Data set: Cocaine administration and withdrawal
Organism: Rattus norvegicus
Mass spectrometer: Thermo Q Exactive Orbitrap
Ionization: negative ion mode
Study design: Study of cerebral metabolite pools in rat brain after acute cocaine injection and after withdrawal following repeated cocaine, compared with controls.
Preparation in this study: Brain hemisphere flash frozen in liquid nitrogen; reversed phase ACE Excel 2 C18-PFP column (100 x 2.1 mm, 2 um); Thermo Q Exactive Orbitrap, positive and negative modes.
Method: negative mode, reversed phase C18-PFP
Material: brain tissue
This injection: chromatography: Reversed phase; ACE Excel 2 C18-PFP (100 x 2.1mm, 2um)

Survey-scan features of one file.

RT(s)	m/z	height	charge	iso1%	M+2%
335	362.2	3.5e4	-	-	-
335	952.7	3.4e4	-	-	-
335	459.5	3.0e4	-	-	-
335	997.2	2.9e4	1	49	-
335	960.1	2.9e4	-	-	-
335	534.3	2.5e4	-	-	-
335	740.7	2.2e4	1	34	-
335	250.3	1.9e4	-	-	-
335	981.7	1.8e4	-	-	-
335	765.5	1.6e4	-	-	-
335	498.2	1.5e4	-	-	-
335	402.3	1.4e4	-	-	-
335	507.4	9.4e3	-	-	-
335	189.0	8.9e3	-	-	-
336	665.7	2.8e4	-	-	-
336	898.4	2.6e4	-	-	-
336	666.7	2.4e4	-	-	-
336	536.4	2.3e4	-	-	-
336	885.3	2.0e4	-	-	-
336	555.6	2.0e4	-	-	-
336	401.5	1.9e4	-	-	-
336	933.1	1.6e4	-	-	-
336	510.6	1.2e4	-	-	-
336	93.0	1.1e4	-	-	-
336	347.4	4.2e4	-	-	-
336	920.5	4.2e4	-	-	-
336	878.5	4.0e4	-	-	-
336	659.3	3.9e4	-	-	-
336	930.4	3.4e4	-	-	-
336	586.1	3.3e4	-	-	-
336	447.4	3.2e4	1	45	-
336	762.6	2.9e4	-	-	-
336	481.4	2.8e4	-	-	-
336	609.1	2.7e4	-	-	-
336	213.2	2.6e4	-	-	-
336	322.5	2.5e4	-	-	-
336	752.5	2.5e4	-	-	-
336	688.7	2.0e4	-	-	-
336	800.6	2.0e4	-	-	-
336	343.4	1.7e4	-	-	-
336	247.2	1.6e4	-	-	-
336	454.2	1.4e4	-	-	-
336	508.0	1.4e4	-	-	-
336	169.0	1.3e4	-	-	-
336	770.6	1.2e4	-	-	-
336	201.0	1.1e4	-	-	-
336	703.5	1.1e4	-	-	-
336	105.0	9.3e3	-	-	-
336	381.9	3.1e4	-	-	-
336	718.6	3.1e4	-	-	-
336	686.6	3.0e4	-	-	-
336	908.5	3.0e4	1	78	-
336	398.9	3.0e4	-	-	-
336	707.9	2.8e4	-	-	-
336	671.1	2.7e4	-	-	-
336	536.7	2.6e4	-	-	-
336	225.2	2.5e4	-	-	-
336	323.5	2.5e4	-	-	-
336	925.0	2.4e4	-	-	-
336	625.5	2.2e4	-	-	-
336	776.6	2.0e4	-	-	-
336	526.3	1.8e4	-	-	-
336	982.2	1.8e4	-	-	-
336	853.3	1.8e4	-	-	-
336	563.8	1.7e4	-	-	-
336	894.2	1.6e4	-	-	-
336	684.6	1.4e4	-	-	-
336	291.3	1.4e4	-	-	-
336	951.9	1.4e4	-	-	-
336	457.2	1.4e4	-	-	-
336	783.4	1.3e4	-	-	-
336	617.7	1.0e4	-	-	-
336	723.3	9.7e3	-	-	-
336	116.2	7.1e3	-	-	-
337	554.1	3.8e4	-	-	-
337	978.0	3.6e4	-	-	-
337	541.6	3.4e4	-	-	-
337	872.4	3.4e4	-	-	-
337	761.6	3.3e4	-	-	-
337	834.7	3.2e4	-	-	-
337	826.6	3.1e4	-	-	-
337	929.3	2.9e4	-	-	-
337	922.5	2.9e4	-	-	-
337	937.3	2.7e4	-	-	-
337	464.4	2.7e4	-	-	-
337	660.7	2.7e4	-	-	-
337	678.5	2.5e4	-	-	-
337	892.5	2.4e4	-	-	-
337	730.6	2.0e4	-	-	-
337	241.3	1.9e4	-	-	-
337	475.4	1.7e4	-	-	-
337	721.6	1.7e4	-	-	-
337	337.3	1.6e4	-	-	-
337	423.4	1.5e4	-	-	-
337	852.4	1.5e4	-	-	-
337	972.3	1.3e4	-	-	-
337	187.1	9.3e3	-	-	-
337	739.5	8.2e3	-	-	-
337	728.9	4.0e4	1	41	-
337	637.7	2.9e4	-	-	-
337	938.2	2.6e4	-	-	-
337	947.3	2.6e4	-	-	-
337	627.3	2.5e4	1	49	-
337	674.6	2.4e4	-	-	-
337	409.3	2.4e4	-	-	-
337	231.3	2.3e4	-	-	-
337	538.5	2.1e4	-	-	-
337	249.3	2.1e4	-	-	-
337	509.6	2.0e4	-	-	-
337	316.1	1.9e4	-	-	-
337	923.0	1.9e4	-	-	-
337	324.2	1.7e4	-	-	-
337	680.8	1.5e4	-	-	-
337	596.5	1.4e4	-	-	-
337	870.3	1.3e4	-	-	-
337	466.4	1.1e4	-	-	-
337	197.2	8.7e3	-	-	-
337	823.2	7.8e3	-	-	-
337	803.3	6.4e3	-	-	-
338	844.0	3.7e4	1	57	-
338	393.2	1.9e4	-	-	-
338	959.5	1.6e4	-	-	-
338	461.6	1.4e4	-	-	-
338	339.2	1.2e4	-	-	-
338	822.6	1.2e4	-	-	-
338	549.5	9.4e3	-	-	-
338	965.2	9.2e3	-	-	-
338	859.6	3.0e4	-	-	-
338	857.8	2.9e4	-	-	-
338	884.4	2.6e4	-	-	-
338	719.5	1.9e4	-	-	-
338	897.2	1.8e4	-	-	-
338	593.0	1.8e4	-	-	-
338	967.9	1.6e4	1	74	-
338	535.6	1.5e4	-	-	-
338	698.4	1.4e4	-	-	-
338	879.3	1.1e4	-	-	-
338	370.4	1.0e4	-	-	-
338	683.7	9.2e3	-	-	-
338	553.5	7.5e3	-	-	-
338	520.7	6.9e3	-	-	-
338	335.3	5.7e3	-	-	-
338	923.4	2.5e4	1	87	-
338	683.1	1.6e4	-	-	-
338	508.6	1.6e4	-	-	-
338	840.0	1.5e4	-	-	-
338	682.1	1.3e4	-	-	-
338	661.4	1.2e4	-	-	-
338	684.1	1.2e4	-	-	-
338	871.7	1.1e4	-	-	-
338	962.1	1.0e4	-	-	-
338	942.4	9.8e3	1	86	-
338	326.5	9.6e3	-	-	-
338	986.9	9.0e3	-	-	-
338	642.5	8.8e3	-	-	-
338	744.7	8.5e3	-	-	-
338	548.4	7.8e3	-	-	-
338	989.4	6.2e3	-	-	-
339	633.5	3.9e4	1	48	-
339	904.2	2.4e4	-	-	-
339	915.4	2.3e4	-	-	-
339	918.3	1.5e4	-	-	-
339	919.3	1.5e4	-	-	-
339	628.6	1.2e4	-	-	-
339	784.5	1.2e4	1	73	-
339	813.8	7.5e3	-	-	-
339	817.5	6.1e3	-	-	-
339	968.3	5.9e3	-	-	-
339	199.1	1.3e4	-	-	-
339	564.6	9.6e3	-	-	-
339	264.2	9.6e3	-	-	-
339	812.8	8.1e3	-	-	-
339	763.5	7.1e3	-	-	-
339	756.0	6.3e3	-	-	-
339	644.1	6.2e3	-	-	-
340	219.2	4.3e4	1	14	-
340	392.5	2.9e4	-	-	-
340	858.5	2.7e4	-	-	-
340	835.6	2.5e4	-	-	-
340	647.7	2.0e4	-	-	-
340	979.2	1.9e4	-	-	-
340	543.7	1.8e4	-	-	-
340	355.2	1.6e4	-	-	-
340	396.9	1.6e4	-	-	-
340	289.2	1.4e4	-	-	-
340	502.4	1.4e4	-	-	-
340	681.3	1.4e4	-	-	-
340	278.7	1.4e4	-	-	-
340	473.3	1.3e4	-	-	-
340	271.2	1.2e4	-	-	-
340	898.1	1.2e4	-	-	-
340	981.3	1.1e4	-	-	-
340	781.0	1.1e4	-	-	-
340	455.4	8.8e3	-	-	-
340	920.9	8.7e3	-	-	-
340	356.1	7.4e3	-	-	-
340	814.7	6.4e3	-	-	-
340	257.3	4.3e4	1	17	12
340	392.7	4.2e4	-	-	-
340	957.0	2.7e4	1	85	-
340	583.7	2.6e4	-	-	-
340	916.3	1.4e4	-	-	-
340	885.5	9.3e3	-	-	-
340	703.1	6.5e3	-	-	-
340	779.4	6.4e3	-	-	-
341	689.6	1.5e4	1	69	-
341	797.5	1.3e4	1	53	-
341	819.9	1.2e4	-	-	-
341	931.2	1.2e4	-	-	-
341	348.5	1.1e4	-	-	-
341	838.6	9.8e3	1	78	-
341	953.1	9.5e3	-	-	-
341	528.1	9.2e3	-	-	-
341	576.8	8.7e3	-	-	-
341	474.4	8.5e3	-	-	-
341	950.5	8.0e3	-	-	-
341	969.4	7.9e3	-	-	-
341	765.6	7.7e3	-	-	-
341	991.5	7.3e3	-	-	-
341	783.4	7.2e3	-	-	-
341	656.0	7.0e3	-	-	-
341	751.6	6.6e3	-	-	-
341	906.4	6.3e3	-	-	-
341	411.4	6.3e3	-	-	-
341	538.2	2.6e4	-	-	-
341	637.8	2.4e4	1	28	-
341	945.0	2.4e4	1	76	-
341	407.3	2.2e4	-	-	-
341	618.0	2.1e4	-	-	-
341	557.9	1.7e4	-	-	-
341	539.2	1.6e4	-	-	-
341	967.0	1.5e4	-	-	-
341	373.1	1.2e4	-	-	-
341	928.6	1.2e4	-	-	-
341	687.7	1.1e4	-	-	-
341	529.5	9.2e3	-	-	-
341	528.5	8.8e3	-	-	-
341	909.0	7.8e3	-	-	-
341	531.5	7.0e3	-	-	-
341	620.0	5.9e3	-	-	-
341	727.5	5.9e3	-	-	-
341	535.8	3.6e4	-	-	-
341	836.6	2.6e4	-	-	-
341	658.5	2.1e4	-	-	-
341	709.3	1.6e4	-	-	-
341	914.3	1.3e4	-	-	-
341	397.2	1.1e4	-	-	-
341	970.9	1.0e4	1	95	-
341	802.5	9.4e3	-	-	-
341	805.2	7.2e3	-	-	-
341	756.3	5.7e3	-	-	-
342	327.3	1.7e4	-	-	-
342	915.3	1.6e4	-	-	-
342	929.9	1.6e4	-	-	-
342	698.8	1.0e4	-	-	-
342	399.3	8.9e3	-	-	-
342	700.7	8.6e3	-	-	-
342	328.4	6.5e3	-	-	-
342	616.8	6.4e3	-	-	-
342	580.0	3.7e4	1	51	-
342	944.3	2.5e4	-	-	-
342	932.3	2.1e4	-	-	-
342	964.8	1.7e4	1	50	-
342	903.3	1.7e4	-	-	-
342	706.7	1.6e4	-	-	-
342	353.0	1.6e4	-	-	-
342	924.7	1.3e4	-	-	-
342	657.5	1.1e4	-	-	-
342	679.2	1.0e4	-	-	-
342	828.6	9.7e3	-	-	-
342	990.1	9.6e3	-	-	-
342	972.4	9.3e3	-	-	-
342	803.4	8.3e3	-	-	-
342	910.4	8.0e3	1	87	-
342	441.3	7.4e3	-	-	-
342	826.5	7.3e3	-	-	-
342	879.4	7.0e3	-	-	-
342	374.2	5.6e3	-	-	-
343	881.5	4.0e4	-	-	-
343	594.1	2.8e4	-	-	-
343	943.0	2.2e4	-	-	-
343	854.0	1.6e4	-	-	-
343	807.6	1.5e4	-	-	-
343	227.2	1.4e4	-	-	-
343	954.0	1.3e4	1	53	-
343	370.8	1.2e4	-	-	-
343	774.6	1.2e4	-	-	-
343	992.8	1.1e4	-	-	-
343	974.4	7.9e3	-	-	-
343	970.0	6.5e3	-	-	-
343	907.0	6.4e3	-	-	-
343	449.5	6.4e3	-	-	-
343	866.4	6.3e3	-	-	-
343	602.0	6.2e3	-	-	-
343	264.4	6.1e3	-	-	-
343	935.9	5.9e3	-	-	-
343	890.4	2.5e4	-	-	-
343	920.3	1.1e4	1	91	-
343	820.5	1.1e4	-	-	-
343	245.2	1.0e4	-	-	-
343	523.5	7.0e3	-	-	-
344	796.3	3.8e4	-	-	-
344	632.3	3.1e4	-	-	-
344	335.4	2.4e4	-	-	-
344	396.8	1.8e4	-	-	-
344	952.4	1.0e4	-	-	-
344	998.5	6.8e3	-	-	-
344	575.9	2.1e4	-	-	-
344	342.9	1.4e4	-	-	-
344	671.3	9.4e3	-	-	-
344	935.5	8.9e3	-	-	-
344	814.5	7.7e3	-	-	-
344	267.3	7.5e3	-	-	-
344	803.1	7.3e3	-	-	-
344	642.4	6.1e3	-	-	-
344	543.9	3.8e4	1	28	-
344	980.3	3.7e4	-	-	-
344	500.3	1.3e4	-	-	-
344	543.2	1.1e4	-	-	-
344	815.4	1.0e4	-	-	-
344	691.5	9.7e3	-	-	-
344	982.4	8.8e3	-	-	-
344	574.5	7.1e3	-	-	-
345	536.5	2.9e4	1	46	-
345	251.3	1.8e4	-	-	-
345	357.1	1.7e4	-	-	-
345	597.8	1.1e4	-	-	-
345	986.0	1.0e4	-	-	-
345	776.9	9.9e3	-	-	-
345	546.3	9.4e3	-	-	-
345	626.5	7.8e3	-	-	-
345	211.2	5.8e3	-	-	-
345	560.5	4.2e4	-	-	-
345	647.8	2.7e4	-	-	-
345	667.7	1.9e4	1	47	-
345	964.5	1.5e4	-	-	-
345	588.3	1.1e4	-	-	-
345	381.2	8.1e3	-	-	-
345	842.7	8.0e3	-	-	-
345	616.3	6.7e3	-	-	-
345	349.2	6.7e3	-	-	-
345	457.2	6.4e3	-	-	-
346	843.7	2.2e4	-	-	-
346	710.9	2.0e4	1	46	-
346	693.5	1.8e4	-	-	-
346	682.7	1.7e4	-	-	-
346	694.7	1.7e4	-	-	-
346	657.9	1.5e4	-	-	-
346	730.9	1.5e4	-	-	-
346	855.1	1.3e4	-	-	-
346	809.5	1.2e4	-	-	-
346	380.1	1.2e4	-	-	-
346	986.7	1.1e4	-	-	-
346	678.4	1.1e4	-	-	-
346	681.6	1.0e4	-	-	-
346	589.3	8.3e3	-	-	-
346	400.7	8.1e3	-	-	-
346	733.3	8.0e3	-	-	-
346	872.2	7.6e3	-	-	-
346	807.8	2.5e4	-	-	-
346	789.6	2.5e4	-	-	-
346	634.5	2.1e4	-	-	-
346	496.3	2.0e4	-	-	-
346	945.4	1.3e4	-	-	-
346	709.6	1.2e4	-	-	-
346	740.7	9.0e3	-	-	-
346	250.7	8.8e3	-	-	-
346	914.8	8.7e3	-	-	-
346	609.1	6.6e3	-	-	-
346	524.5	5.8e3	-	-	-
346	378.3	5.6e3	-	-	-
347	965.2	1.4e4	-	-	-
347	556.4	1.4e4	-	-	-
347	466.4	1.3e4	-	-	-
347	680.4	1.3e4	-	-	-
347	379.4	1.2e4	-	-	-
347	686.5	1.1e4	-	-	-
347	401.1	1.1e4	-	-	-
347	987.4	9.4e3	-	-	-
347	701.7	8.9e3	-	-	-
347	705.7	8.0e3	-	-	-
347	323.4	2.5e4	-	-	-
347	664.0	2.3e4	1	54	-
347	550.4	2.1e4	-	-	-
347	682.1	1.4e4	-	-	-
347	864.2	1.2e4	-	-	-
347	554.2	1.1e4	-	-	-
347	563.7	1.1e4	-	-	-
347	925.3	1.1e4	-	-	-
347	498.9	1.1e4	-	-	-
347	763.2	1.1e4	-	-	-
347	977.4	1.0e4	-	-	-
347	834.8	9.4e3	-	-	-
347	993.2	9.0e3	-	-	-
347	552.6	8.6e3	-	-	-
347	775.3	8.6e3	-	-	-
347	599.4	7.3e3	-	-	-
347	567.6	6.7e3	-	-	-
347	382.3	5.8e3	-	-	-
347	492.4	3.5e4	1	37	-
